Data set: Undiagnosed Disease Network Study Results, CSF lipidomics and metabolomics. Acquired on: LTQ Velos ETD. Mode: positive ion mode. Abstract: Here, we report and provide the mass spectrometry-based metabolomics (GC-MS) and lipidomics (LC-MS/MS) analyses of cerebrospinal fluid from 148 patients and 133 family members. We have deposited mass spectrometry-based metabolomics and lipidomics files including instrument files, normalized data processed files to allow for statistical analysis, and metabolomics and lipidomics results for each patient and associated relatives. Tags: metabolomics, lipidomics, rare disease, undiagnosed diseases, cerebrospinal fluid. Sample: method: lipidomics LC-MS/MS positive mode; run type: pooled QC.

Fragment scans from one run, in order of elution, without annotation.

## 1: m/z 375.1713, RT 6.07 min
263.047 453,
319.109 999,
375.172 608

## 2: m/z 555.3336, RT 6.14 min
273.870 137,
334.161 203,
482.931 97,
487.201 205,
488.548 993,
496.341 79,
519.832 82,
537.368 337,
538.364 263,
555.342 999

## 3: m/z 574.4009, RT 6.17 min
331.038 291,
488.265 999,
516.206 419,
518.047 273,
536.317 301,
541.834 335,
547.266 234,
556.398 837,
557.458 576,
568.434 240

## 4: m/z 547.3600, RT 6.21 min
237.223 56,
431.339 93,
432.249 51,
462.143 61,
487.252 591,
488.305 259,
491.278 107,
529.348 999,
530.287 974,
538.931 70

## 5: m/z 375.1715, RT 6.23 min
263.047 479,
319.109 999,
375.172 631

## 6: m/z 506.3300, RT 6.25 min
94.993 50,
121.953 51,
207.102 54,
243.816 59,
263.028 65,
376.176 419,
377.178 818,
432.238 245,
433.240 999,
489.302 668

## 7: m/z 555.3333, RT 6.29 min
192.967 34,
345.315 118,
425.456 104,
442.424 36,
487.360 999,
495.485 144,
499.379 115,
517.872 303,
536.366 216,
537.406 61

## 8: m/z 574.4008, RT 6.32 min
314.237 67,
376.420 77,
479.187 63,
485.265 195,
487.390 288,
488.398 349,
518.264 84,
556.404 184,
565.495 999,
566.417 57

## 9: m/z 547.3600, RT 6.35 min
339.254 59,
486.584 121,
487.238 688,
488.277 330,
503.320 65,
529.284 661,
530.383 999,
537.021 50,
538.394 140,
547.352 975

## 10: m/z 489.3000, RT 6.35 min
319.107 44,
320.112 98,
321.115 139,
375.166 106,
376.175 626,
377.178 999,
413.168 19,
415.185 22,
432.239 61,
433.240 173

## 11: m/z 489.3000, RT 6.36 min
375.194 12,
376.159 75,
377.165 114,
431.258 37,
432.263 375,
433.230 999

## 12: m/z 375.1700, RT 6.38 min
263.047 257,
319.109 968,
375.172 999

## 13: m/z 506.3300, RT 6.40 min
164.921 92,
375.143 76,
375.170 84,
376.176 567,
377.178 819,
386.176 62,
432.238 271,
433.240 999,
464.906 59,
489.304 548

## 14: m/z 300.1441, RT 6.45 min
154.926 86,
168.184 128,
225.188 135,
240.104 136,
254.245 103,
256.116 107,
257.217 267,
264.249 308,
282.127 999,
283.287 603

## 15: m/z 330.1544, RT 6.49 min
115.106 65,
145.142 51,
186.100 137,
258.082 70,
268.251 999,
269.233 322,
270.194 157,
311.265 72,
312.248 114,
330.153 507

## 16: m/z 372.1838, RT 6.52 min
186.081 54,
187.139 25,
268.291 24,
269.232 40,
312.179 72,
336.313 55,
354.310 264,
355.293 106,
356.066 97,
372.179 999

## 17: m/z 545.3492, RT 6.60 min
184.073 999,
185.077 185,
211.001 31,
217.001 33,
245.032 35,
245.096 27,
357.147 55,
371.163 61,
419.174 30,
520.020 23

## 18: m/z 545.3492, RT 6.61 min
184.012 830,
185.053 181,
419.214 196,
485.068 169,
486.274 196,
487.146 320,
509.281 182,
526.510 192,
527.288 999,
528.113 226

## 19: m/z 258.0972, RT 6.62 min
61.939 352,
168.217 135,
183.187 201,
201.192 299,
215.151 165,
216.266 147,
217.024 132,
223.185 278,
240.268 935,
241.195 999

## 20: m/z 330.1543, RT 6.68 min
105.053 101,
186.111 221,
187.105 999,
188.188 421,
208.106 428,
268.258 99,
269.149 586,
270.191 454,
312.302 162,
313.323 84

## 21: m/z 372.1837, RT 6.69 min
186.019 47,
241.236 22,
255.225 45,
312.245 30,
326.286 20,
336.299 133,
337.255 30,
354.249 999,
355.244 60,
372.179 779

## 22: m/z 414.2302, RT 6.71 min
184.978 262,
186.100 278,
228.220 373,
271.120 291,
353.259 213,
354.263 328,
357.157 472,
395.230 743,
396.270 602,
397.255 999

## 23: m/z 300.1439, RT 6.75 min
222.159 162,
226.062 196,
230.124 208,
254.171 218,
264.323 250,
265.167 177,
268.082 156,
281.170 189,
282.154 999,
283.288 886

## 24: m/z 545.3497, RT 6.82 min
184.072 244,
188.067 353,
211.001 352,
299.233 149,
304.344 178,
357.149 582,
371.163 999,
398.265 546,
442.313 192,
470.331 202

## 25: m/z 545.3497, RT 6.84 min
357.176 86,
415.225 158,
429.227 144,
485.206 193,
486.387 276,
487.276 328,
509.290 123,
527.390 328,
528.432 190,
545.354 999

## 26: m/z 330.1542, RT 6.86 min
145.171 60,
186.093 246,
258.155 72,
268.259 207,
269.282 98,
270.268 211,
311.229 94,
312.197 312,
313.273 75,
330.157 999

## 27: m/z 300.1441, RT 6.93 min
212.250 148,
239.973 278,
243.186 479,
254.281 340,
255.156 327,
257.091 233,
265.172 228,
282.186 999,
283.219 604,
285.008 169

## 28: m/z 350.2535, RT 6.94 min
89.096 30,
115.147 34,
133.020 31,
143.083 63,
144.137 59,
171.093 999,
195.104 111,
218.147 905,
332.280 54,
333.286 127

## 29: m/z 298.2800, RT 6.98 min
184.202 19,
238.117 13,
239.149 16,
242.240 999,
245.223 24,
252.234 27,
262.323 23,
263.325 140,
280.221 275,
281.291 419

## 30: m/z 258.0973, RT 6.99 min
147.089 40,
149.150 47,
175.221 38,
186.129 55,
190.207 46,
198.138 41,
215.149 36,
228.277 43,
240.204 999,
241.121 246

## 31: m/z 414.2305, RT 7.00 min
129.098 44,
130.079 44,
184.936 100,
186.071 21,
271.212 23,
313.237 35,
357.193 23,
395.316 55,
396.304 173,
397.262 999

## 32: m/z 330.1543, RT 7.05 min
145.158 268,
186.036 999,
220.164 117,
258.101 139,
268.265 231,
270.259 365,
281.138 188,
311.296 144,
312.176 517,
313.170 344

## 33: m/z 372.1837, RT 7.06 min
186.059 296,
229.274 234,
268.297 221,
273.136 570,
274.161 243,
283.152 300,
312.174 282,
353.319 283,
354.231 797,
355.152 999

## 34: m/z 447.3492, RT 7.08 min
129.060 349,
131.041 402,
191.109 175,
192.087 254,
209.142 889,
210.102 526,
401.401 148,
429.413 385,
430.467 855,
431.518 999

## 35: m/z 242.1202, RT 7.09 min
122.038 109,
156.074 116,
179.116 113,
182.101 999,
183.169 159,
183.939 207,
200.143 159,
206.238 176,
224.245 504,
225.189 191

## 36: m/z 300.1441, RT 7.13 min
159.004 127,
212.265 123,
228.192 999,
232.066 107,
240.172 380,
257.991 119,
271.232 266,
281.057 111,
282.170 671,
283.197 506

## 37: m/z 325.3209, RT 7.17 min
70.061 45,
115.006 999,
167.107 62,
264.956 67,
267.116 91,
279.206 44,
289.259 58,
293.192 53,
307.227 684,
308.225 95

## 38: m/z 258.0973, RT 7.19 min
97.116 88,
133.116 107,
183.166 117,
186.057 106,
197.987 131,
201.073 142,
205.021 67,
239.269 109,
240.252 999,
241.194 333

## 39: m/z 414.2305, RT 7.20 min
129.112 383,
130.063 440,
175.046 105,
301.195 111,
313.236 382,
314.263 113,
357.106 102,
395.335 437,
396.289 999,
397.237 769

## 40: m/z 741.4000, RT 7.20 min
219.174 43,
341.305 81,
383.198 41,
383.316 48,
395.315 71,
464.335 13,
571.223 27,
627.284 218,
683.347 999,
741.402 112

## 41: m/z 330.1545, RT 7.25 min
100.068 447,
101.058 999,
143.095 635,
186.023 782,
258.102 460,
268.296 622,
269.160 547,
270.192 970,
312.218 681,
313.178 529

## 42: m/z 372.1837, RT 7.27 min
116.029 146,
186.002 221,
283.223 219,
311.191 164,
312.223 999,
330.367 184,
353.261 287,
354.304 454,
355.202 217,
356.035 130

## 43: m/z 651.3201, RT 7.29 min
184.175 42,
203.174 40,
219.140 347,
591.354 26,
592.585 22,
593.285 37,
595.242 999,
607.265 11,
633.310 22,
634.429 20

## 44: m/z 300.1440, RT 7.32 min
129.115 48,
168.072 47,
237.281 52,
239.048 55,
254.301 147,
264.257 71,
272.260 84,
282.316 304,
283.137 57,
300.141 999

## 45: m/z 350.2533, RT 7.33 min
115.094 158,
117.073 41,
133.104 62,
135.084 30,
143.089 160,
144.120 20,
171.120 999,
218.157 77,
333.279 13,
350.254 95

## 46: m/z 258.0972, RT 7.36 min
105.099 49,
109.109 104,
147.092 96,
163.181 58,
186.235 40,
197.848 226,
199.136 82,
201.202 184,
229.196 77,
240.137 999

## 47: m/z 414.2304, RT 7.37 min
125.032 360,
185.085 320,
186.051 999,
301.101 370,
345.102 331,
353.293 592,
354.294 289,
395.264 412,
396.286 945,
397.308 930

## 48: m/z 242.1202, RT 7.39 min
154.162 145,
182.108 999,
183.186 237,
184.220 118,
186.183 74,
196.214 100,
200.232 506,
207.057 63,
224.224 619,
225.220 609

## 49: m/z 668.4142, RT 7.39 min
127.015 160,
184.073 282,
212.248 229,
228.074 285,
242.258 857,
245.094 142,
246.100 112,
368.266 999,
402.215 249,
542.407 899

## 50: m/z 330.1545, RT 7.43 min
145.102 292,
186.040 999,
207.158 180,
258.083 218,
268.299 326,
269.274 253,
270.209 923,
311.260 354,
312.354 492,
313.145 328

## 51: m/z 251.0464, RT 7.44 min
113.064 154,
123.069 167,
167.217 111,
181.023 69,
187.013 76,
191.094 65,
209.090 179,
215.162 184,
233.167 999,
234.161 64

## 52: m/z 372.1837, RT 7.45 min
132.020 157,
133.111 73,
186.055 74,
283.299 97,
312.264 114,
353.388 83,
354.332 172,
355.415 127,
356.070 236,
372.189 999

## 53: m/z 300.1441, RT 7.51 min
72.088 197,
168.171 132,
212.255 74,
217.945 66,
240.188 80,
242.071 77,
254.206 999,
255.001 143,
282.112 583,
283.156 496

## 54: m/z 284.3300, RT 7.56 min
74.058 999,
164.156 13,
214.106 11,
225.117 11,
228.202 38,
242.266 23,
249.275 24,
266.302 125,
267.263 60

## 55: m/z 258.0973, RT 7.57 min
131.168 150,
147.176 142,
198.083 299,
212.156 207,
216.276 137,
226.262 137,
230.181 211,
240.204 999,
241.248 720,
248.799 191

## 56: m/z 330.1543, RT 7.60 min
83.119 367,
100.993 432,
145.111 201,
186.040 999,
254.262 241,
268.305 492,
270.156 585,
311.259 336,
312.266 619,
313.172 191

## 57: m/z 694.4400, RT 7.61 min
146.983 27,
181.025 29,
184.073 999,
307.265 29,
336.240 158,
496.193 63,
515.268 28,
574.339 41,
636.388 66,
675.378 35

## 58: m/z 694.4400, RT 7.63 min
183.997 164,
574.272 172,
634.452 147,
635.494 161,
636.340 999,
637.204 162,
658.195 158,
662.427 260,
676.427 192,
677.477 192

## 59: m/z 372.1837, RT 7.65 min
132.131 123,
133.150 100,
185.955 70,
269.197 88,
283.130 133,
325.307 59,
353.273 153,
354.336 145,
355.223 100,
372.183 999

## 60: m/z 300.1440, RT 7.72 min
81.051 85,
90.071 779,
211.245 91,
226.156 69,
240.224 278,
254.223 195,
255.290 447,
268.306 999,
282.184 757,
283.170 464

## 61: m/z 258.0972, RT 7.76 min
135.061 101,
155.007 93,
198.145 166,
199.899 110,
202.198 256,
222.913 102,
234.908 78,
239.067 114,
240.275 581,
241.188 999

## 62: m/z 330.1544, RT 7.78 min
145.179 178,
186.040 999,
246.157 168,
258.144 192,
268.262 418,
270.318 295,
274.210 374,
311.336 203,
312.278 482,
313.278 275

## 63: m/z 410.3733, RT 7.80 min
186.146 23,
350.309 97,
352.327 999,
366.299 61,
367.229 75,
369.148 141,
374.353 93,
380.998 20,
392.350 174,
393.210 641

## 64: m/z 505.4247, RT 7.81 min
282.307 42,
385.171 23,
411.222 18,
445.306 54,
447.349 999,
459.499 37,
469.356 31,
473.466 32,
487.290 170,
488.269 181

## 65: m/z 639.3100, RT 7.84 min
337.023 30,
338.027 34,
393.087 54,
394.090 87,
395.092 73,
526.184 154,
527.186 321,
582.246 257,
583.249 999,
639.312 151

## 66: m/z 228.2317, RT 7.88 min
56.984 117,
88.110 540,
130.164 61,
141.054 95,
144.184 318,
147.181 65,
181.080 83,
187.085 99,
193.239 999,
210.117 299

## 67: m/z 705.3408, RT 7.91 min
526.038 332,
637.492 418,
638.386 380,
645.468 790,
646.440 530,
649.428 313,
654.196 259,
675.372 317,
677.215 284,
696.455 999

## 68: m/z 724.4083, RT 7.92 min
637.324 165,
638.208 999,
655.349 204,
665.442 176,
666.267 213,
675.376 285,
688.366 120,
690.376 509,
706.496 339,
707.302 203

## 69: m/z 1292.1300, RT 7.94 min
656.303 230,
974.448 999,
1260.202 30,
1273.384 204,
1274.352 69

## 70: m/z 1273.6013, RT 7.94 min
189.055 12,
202.108 12,
337.024 39,
393.086 79,
410.275 11,
525.181 265,
581.243 999,
637.305 223,
1000.869 11,
1206.444 12

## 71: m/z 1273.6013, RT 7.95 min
469.075 20,
525.104 137,
581.165 396,
581.819 11,
637.243 999,
637.984 20

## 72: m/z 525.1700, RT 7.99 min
141.070 21,
227.047 26,
239.047 219,
283.110 28,
295.110 31,
337.024 147,
393.087 42,
413.056 74,
469.119 999,
470.122 184

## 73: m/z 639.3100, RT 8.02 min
337.024 31,
338.027 28,
393.086 45,
394.089 85,
395.092 75,
526.183 139,
527.186 292,
582.246 220,
583.249 999,
639.312 138

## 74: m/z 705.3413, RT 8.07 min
184.066 384,
633.609 428,
645.479 539,
646.793 299,
647.446 439,
661.518 384,
662.581 877,
669.277 583,
687.500 999,
688.271 444

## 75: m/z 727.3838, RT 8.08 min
283.109 33,
313.120 47,
369.182 305,
557.205 175,
613.268 730,
614.269 52,
669.331 999,
670.337 135,
684.444 24,
727.381 48

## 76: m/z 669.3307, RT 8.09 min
181.026 190,
283.110 125,
313.120 311,
369.183 999,
370.186 146,
557.208 521,
558.210 117,
613.270 880,
614.274 230,
669.332 395

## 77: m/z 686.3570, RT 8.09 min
226.062 132,
230.094 234,
241.063 127,
245.094 232,
369.183 210,
386.209 999,
401.209 693,
557.203 94,
613.270 177,
669.331 189

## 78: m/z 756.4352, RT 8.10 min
313.121 99,
369.182 387,
370.189 41,
525.164 61,
557.206 190,
558.201 42,
613.269 905,
614.273 155,
669.332 999,
670.336 211

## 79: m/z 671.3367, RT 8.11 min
181.026 197,
314.124 194,
369.183 498,
370.186 696,
371.189 429,
558.210 355,
559.212 454,
614.272 516,
615.276 999,
671.339 555

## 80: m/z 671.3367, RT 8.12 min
369.148 42,
370.161 59,
371.147 13,
557.158 20,
558.169 68,
559.139 24,
613.537 208,
614.252 999,
615.065 398

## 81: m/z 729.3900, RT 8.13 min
369.184 239,
370.186 259,
557.209 114,
558.205 214,
613.271 203,
614.272 774,
615.275 496,
669.328 159,
670.335 999,
671.337 733

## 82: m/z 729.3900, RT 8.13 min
669.412 212,
670.336 999,
671.290 266

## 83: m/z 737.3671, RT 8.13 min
181.026 42,
245.094 24,
283.109 44,
313.120 107,
339.173 20,
369.183 526,
383.198 16,
557.207 306,
613.269 999,
669.331 944

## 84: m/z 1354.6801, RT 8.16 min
383.409 50,
613.262 162,
668.740 134,
669.363 999,
686.319 441,
691.493 184,
694.383 123,
1076.329 78,
1223.023 137,
1336.734 45

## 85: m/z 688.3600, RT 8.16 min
94.947 611,
177.833 556,
346.933 554,
520.776 536,
525.154 999,
557.189 747,
558.876 516,
610.942 592,
612.729 517,
638.820 526

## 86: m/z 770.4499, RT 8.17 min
669.304 999,
670.426 19,
671.354 40

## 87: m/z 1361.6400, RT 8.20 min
166.079 11,
312.098 11,
398.714 10,
516.090 13,
691.313 597,
692.317 999,
693.321 629,
736.651 11,
993.455 13,
1235.934 11

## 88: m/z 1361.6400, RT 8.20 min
691.369 589,
692.315 999,
693.296 613

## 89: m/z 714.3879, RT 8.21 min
181.026 67,
245.094 38,
283.109 63,
313.120 160,
369.183 702,
383.198 22,
501.145 22,
557.207 392,
613.269 999,
669.331 776

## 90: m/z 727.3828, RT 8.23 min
218.761 50,
313.126 57,
369.182 307,
392.472 49,
431.738 58,
499.886 48,
557.198 233,
582.274 53,
613.269 713,
669.331 999

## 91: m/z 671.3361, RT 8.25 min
181.026 230,
313.120 218,
369.182 559,
370.186 811,
371.188 463,
558.210 443,
559.212 495,
614.272 650,
615.275 999,
671.339 556

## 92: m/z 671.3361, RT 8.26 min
369.179 44,
370.204 66,
371.193 29,
557.202 18,
558.197 74,
559.215 53,
613.415 130,
614.349 999,
615.209 915,
615.847 22

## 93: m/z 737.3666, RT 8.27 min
181.026 37,
245.094 27,
283.109 46,
313.120 118,
339.172 18,
369.182 531,
501.142 15,
557.206 322,
613.269 999,
669.331 955

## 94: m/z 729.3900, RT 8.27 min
669.374 191,
670.316 999,
671.313 498

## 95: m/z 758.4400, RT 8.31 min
283.185 17,
540.132 11,
669.428 355,
670.379 999,
671.367 512,
699.669 16,
700.497 17,
722.269 12,
741.672 22

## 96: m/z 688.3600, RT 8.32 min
92.055 269,
102.999 312,
112.853 237,
115.111 247,
184.074 999,
194.083 260,
377.215 300,
557.189 449,
594.050 267

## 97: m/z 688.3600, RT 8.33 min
571.571 19,
628.304 19,
629.317 82,
630.552 17,
652.212 16,
670.299 51,
671.295 999,
672.018 24,
679.316 32,
679.999 73

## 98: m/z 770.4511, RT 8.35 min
470.377 36,
610.248 53,
669.297 999,
671.388 49,
710.280 38,
712.434 40,
727.563 57,
752.361 53,
753.349 55,
761.952 204

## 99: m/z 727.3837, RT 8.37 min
232.205 63,
321.983 63,
369.181 261,
427.188 264,
464.942 81,
549.421 72,
607.318 63,
613.269 766,
669.331 999,
671.274 75

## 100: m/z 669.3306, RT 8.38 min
181.026 158,
227.047 33,
245.094 71,
283.109 108,
313.120 278,
369.182 999,
501.143 37,
557.206 507,
613.268 909,
669.331 421

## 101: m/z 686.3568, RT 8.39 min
571.393 58,
627.390 17,
628.299 10,
667.576 10,
669.317 999,
680.351 13

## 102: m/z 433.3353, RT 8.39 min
162.111 202,
163.117 632,
191.112 91,
192.096 43,
204.099 56,
205.105 999,
206.111 954,
223.138 602,
372.309 64,
373.315 217

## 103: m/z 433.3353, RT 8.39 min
163.122 23,
205.073 140,
206.062 134,
223.101 999,
372.260 53,
373.257 160,
400.338 225,
401.275 594,
414.316 90,
415.291 140

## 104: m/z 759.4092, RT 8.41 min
189.031 49,
241.062 123,
245.094 234,
246.096 48,
301.155 37,
371.199 43,
401.209 999,
402.212 573,
701.358 70,
702.361 120

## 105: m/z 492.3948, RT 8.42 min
283.269 315,
401.399 288,
433.290 274,
434.350 999,
447.400 206,
463.812 291,
473.025 169,
473.992 438,
480.163 255,
483.677 366

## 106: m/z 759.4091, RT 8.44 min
189.031 33,
241.062 92,
245.094 182,
301.156 21,
315.138 17,
345.148 20,
371.198 33,
401.208 999,
693.319 17,
701.358 129

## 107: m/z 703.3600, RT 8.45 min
189.031 213,
190.035 70,
241.062 274,
242.066 154,
245.094 483,
246.097 261,
247.099 61,
401.209 695,
402.212 999,
403.215 434

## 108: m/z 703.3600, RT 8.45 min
189.039 32,
241.062 33,
245.085 42,
371.184 26,
372.197 28,
401.372 920,
402.209 999,
403.133 212,
646.270 81,
647.262 31

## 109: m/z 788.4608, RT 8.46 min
150.123 22,
189.031 35,
227.897 25,
241.063 90,
245.094 171,
301.158 29,
368.190 25,
371.195 42,
401.208 999,
701.356 118

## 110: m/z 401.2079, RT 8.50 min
189.048 317,
241.102 55,
245.066 999,
301.147 42,
345.128 52

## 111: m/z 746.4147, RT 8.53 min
189.031 83,
241.062 155,
245.094 272,
301.156 30,
315.136 16,
345.145 17,
371.198 32,
401.209 999,
402.212 38,
701.358 51

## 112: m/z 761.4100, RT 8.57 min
241.063 130,
245.095 154,
246.096 87,
401.208 784,
402.211 999,
403.215 301,
693.316 90,
694.317 92,
702.360 165,
703.368 85

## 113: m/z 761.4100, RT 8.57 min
701.532 122,
702.389 999,
703.346 470

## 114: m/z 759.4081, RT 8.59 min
107.027 14,
189.032 49,
241.062 117,
245.094 199,
301.155 36,
371.198 50,
401.209 999,
465.930 13,
694.522 16,
701.360 134

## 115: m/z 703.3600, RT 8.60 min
189.031 213,
190.034 74,
241.062 273,
242.066 167,
245.094 469,
246.097 266,
247.099 72,
401.209 675,
402.212 999,
403.215 513

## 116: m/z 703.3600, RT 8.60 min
189.010 32,
241.041 32,
245.052 38,
371.175 25,
372.180 30,
401.268 743,
402.180 999,
403.122 406,
646.264 66,
647.239 57

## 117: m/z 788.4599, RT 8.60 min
189.030 49,
241.062 74,
245.093 231,
371.200 43,
374.178 39,
401.208 999,
419.121 41,
440.190 40,
469.061 41,
701.356 140

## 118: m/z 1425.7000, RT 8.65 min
723.306 634,
724.287 999,
725.307 640
